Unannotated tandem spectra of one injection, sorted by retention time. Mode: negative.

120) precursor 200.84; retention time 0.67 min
# Mass,Abundance
118.91,100
120.91,47
156.98,35
157.04,66
159.00,42
174.99,38
198.84,34
200.84,57

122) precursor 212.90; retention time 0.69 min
# Mass,Abundance
170.85,100
212.89,45

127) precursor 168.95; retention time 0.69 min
# Mass,Abundance
168.95,100

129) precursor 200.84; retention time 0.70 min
# Mass,Abundance
118.91,71
120.91,95
200.84,100

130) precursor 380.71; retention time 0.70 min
# Mass,Abundance
126.90,100
380.71,12

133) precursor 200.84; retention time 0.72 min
# Mass,Abundance
120.91,100
200.84,42

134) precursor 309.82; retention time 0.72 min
# Mass,Abundance
126.90,100

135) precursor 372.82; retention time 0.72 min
# Mass,Abundance
126.90,100
217.00,18
372.82,76

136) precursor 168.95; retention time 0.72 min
# Mass,Abundance
109.93,28
168.95,100

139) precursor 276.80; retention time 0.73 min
# Mass,Abundance
126.90,100
172.84,12
174.84,5
198.83,4
198.84,15
204.93,4
215.85,10
217.85,7
276.80,18

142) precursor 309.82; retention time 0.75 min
# Mass,Abundance
126.90,100

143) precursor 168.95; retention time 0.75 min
# Mass,Abundance
140.95,38
168.95,100

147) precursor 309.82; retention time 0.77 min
# Mass,Abundance
126.91,100
266.82,11

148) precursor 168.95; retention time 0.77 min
# Mass,Abundance
109.93,38
168.95,100

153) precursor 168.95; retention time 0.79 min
# Mass,Abundance
168.95,100

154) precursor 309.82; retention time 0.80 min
# Mass,Abundance
123.10,17
126.90,100
266.82,14

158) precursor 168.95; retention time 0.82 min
# Mass,Abundance
168.95,100

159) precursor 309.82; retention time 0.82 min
# Mass,Abundance
126.90,100

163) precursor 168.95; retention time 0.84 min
# Mass,Abundance
168.94,100

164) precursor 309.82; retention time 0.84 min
# Mass,Abundance
126.91,100
266.82,15

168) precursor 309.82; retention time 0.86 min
# Mass,Abundance
126.91,100
256.86,19

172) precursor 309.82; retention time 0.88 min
# Mass,Abundance
126.91,100

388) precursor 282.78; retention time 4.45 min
# Mass,Abundance
158.84,100

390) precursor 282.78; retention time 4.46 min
# Mass,Abundance
114.90,100

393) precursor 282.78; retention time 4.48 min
# Mass,Abundance
160.85,100

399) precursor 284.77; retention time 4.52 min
# Mass,Abundance
116.89,68
162.84,100

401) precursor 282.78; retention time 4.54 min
# Mass,Abundance
160.84,100

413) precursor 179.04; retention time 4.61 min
# Mass,Abundance
120.02,100
178.84,57

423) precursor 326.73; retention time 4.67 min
# Mass,Abundance
158.85,69
160.84,100

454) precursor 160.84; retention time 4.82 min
# Mass,Abundance
117.93,100

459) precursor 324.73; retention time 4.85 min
# Mass,Abundance
158.84,100

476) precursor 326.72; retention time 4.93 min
# Mass,Abundance
158.84,31
160.84,100
162.84,8
182.82,7

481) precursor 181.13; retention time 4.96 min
# Mass,Abundance
180.84,100

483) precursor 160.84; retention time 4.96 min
# Mass,Abundance
108.88,100

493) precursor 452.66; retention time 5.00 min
# Mass,Abundance
126.90,21
160.84,24
162.84,17
250.75,95
252.75,100

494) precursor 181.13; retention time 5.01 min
# Mass,Abundance
180.84,100

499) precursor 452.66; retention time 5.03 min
# Mass,Abundance
160.84,40
162.84,30
181.82,13
248.76,18
250.75,32
250.75,71
252.75,100
253.76,12
362.85,14

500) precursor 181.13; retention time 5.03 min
# Mass,Abundance
100.97,100
110.03,53

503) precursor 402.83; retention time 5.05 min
# Mass,Abundance
114.89,21
126.91,79
158.85,41
159.11,19
160.84,36
402.83,100

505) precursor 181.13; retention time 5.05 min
# Mass,Abundance
100.97,100

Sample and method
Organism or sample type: Asparagopsis taxiformis
MS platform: Bruker timsTOF
Study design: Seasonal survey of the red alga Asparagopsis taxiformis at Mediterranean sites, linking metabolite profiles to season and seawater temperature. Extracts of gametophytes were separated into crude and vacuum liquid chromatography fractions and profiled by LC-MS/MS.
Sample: material: gametophyte thalli; sampling year: 2023; time: Summer; sample source: sample; temp: 28
Title: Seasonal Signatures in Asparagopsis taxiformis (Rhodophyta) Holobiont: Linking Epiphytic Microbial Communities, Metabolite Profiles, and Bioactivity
